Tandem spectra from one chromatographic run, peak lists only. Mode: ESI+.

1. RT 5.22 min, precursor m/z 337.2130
|m/z|Rel. Int. %|
|:---|:---|
|59.0629|100|
|81.0751|4|
|279.0940|6|
|337.2139|70|

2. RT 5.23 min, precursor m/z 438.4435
|m/z|Rel. Int. %|
|:---|:---|
|71.0638|22|
|133.0846|17|
|203.1469|16|
|239.1393|17|
|239.1521|26|
|368.3773|36|
|377.1219|29|
|378.1164|72|
|378.1395|36|
|379.2931|29|
|380.3866|100|
|397.2929|63|
|420.4130|31|
|421.3474|73|

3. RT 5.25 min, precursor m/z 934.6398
|m/z|Rel. Int. %|
|:---|:---|
|415.1718|3|
|471.2361|5|
|527.2969|8|
|581.2385|5|
|619.2889|2|
|637.2980|6|
|675.3560|4|
|693.3613|11|
|731.4133|8|
|749.4215|20|
|787.4763|2|
|805.4858|6|
|861.5461|2|
|934.6385|100|

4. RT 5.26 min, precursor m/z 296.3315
|m/z|Rel. Int. %|
|:---|:---|
|121.0283|3|
|149.0229|100|
|205.0861|17|
|279.1588|21|
|296.3283|24|

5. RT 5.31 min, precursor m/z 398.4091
|m/z|Rel. Int. %|
|:---|:---|
|59.0632|60|
|296.3361|7|
|310.3085|10|
|312.3703|12|
|338.3792|16|
|338.4004|3|
|340.3587|72|
|340.3870|3|
|342.3194|3|
|366.3596|4|
|380.3849|16|
|380.4213|100|
|381.3713|8|

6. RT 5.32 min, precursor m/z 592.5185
|m/z|Rel. Int. %|
|:---|:---|
|191.1048|3|
|276.1546|4|
|278.1779|9|
|304.1523|5|
|312.3599|64|
|313.3654|100|
|314.3674|73|
|322.1647|13|
|592.5255|37|

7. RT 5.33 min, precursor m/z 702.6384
|m/z|Rel. Int. %|
|:---|:---|
|184.0733|43|
|185.0762|7|
|312.3624|100|

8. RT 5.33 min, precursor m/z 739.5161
|m/z|Rel. Int. %|
|:---|:---|
|162.9555|2|
|312.3636|6|
|400.4106|2|
|550.4923|20|
|556.4413|2|
|556.4797|3|
|556.5105|5|
|680.4467|24|
|739.5057|100|

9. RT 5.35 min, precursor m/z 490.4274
|m/z|Rel. Int. %|
|:---|:---|
|88.1145|2|
|100.1081|3|
|100.1163|9|
|165.0900|62|
|205.1276|3|
|305.1344|10|
|361.1933|2|
|361.2081|3|
|429.3674|15|
|429.3903|3|
|463.4955|3|
|473.3121|12|
|473.3363|7|
|490.4232|100|

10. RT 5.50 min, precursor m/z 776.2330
|m/z|Rel. Int. %|
|:---|:---|
|223.0620|3|
|266.9974|5|
|281.0503|10|
|297.0837|6|
|341.0203|11|
|355.0710|26|
|371.1001|25|
|429.0857|9|
|445.1221|13|
|503.1113|9|
|593.4613|3|
|717.4421|6|
|741.1902|11|
|776.2259|100|

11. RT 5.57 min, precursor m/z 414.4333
|m/z|Rel. Int. %|
|:---|:---|
|59.0628|26|
|60.0622|3|
|60.0680|5|
|88.1134|6|
|301.1378|6|
|302.1461|9|
|354.2397|3|
|354.3745|44|
|355.3753|72|
|356.3871|11|
|379.3048|3|
|396.4215|4|
|397.3669|11|
|414.4295|100|

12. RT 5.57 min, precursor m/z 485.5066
|m/z|Rel. Int. %|
|:---|:---|
|59.0642|26|
|86.0955|6|
|115.0866|3|
|132.1395|100|
|354.3619|4|
|427.4320|4|
|468.3754|4|
|485.5052|25|

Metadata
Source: Mus musculus
Strain: C57BL/6
Treatment: high-fat diet plus streptozotocin
Time: 16 weeks of age
Material: dorsal root ganglia
Dataset: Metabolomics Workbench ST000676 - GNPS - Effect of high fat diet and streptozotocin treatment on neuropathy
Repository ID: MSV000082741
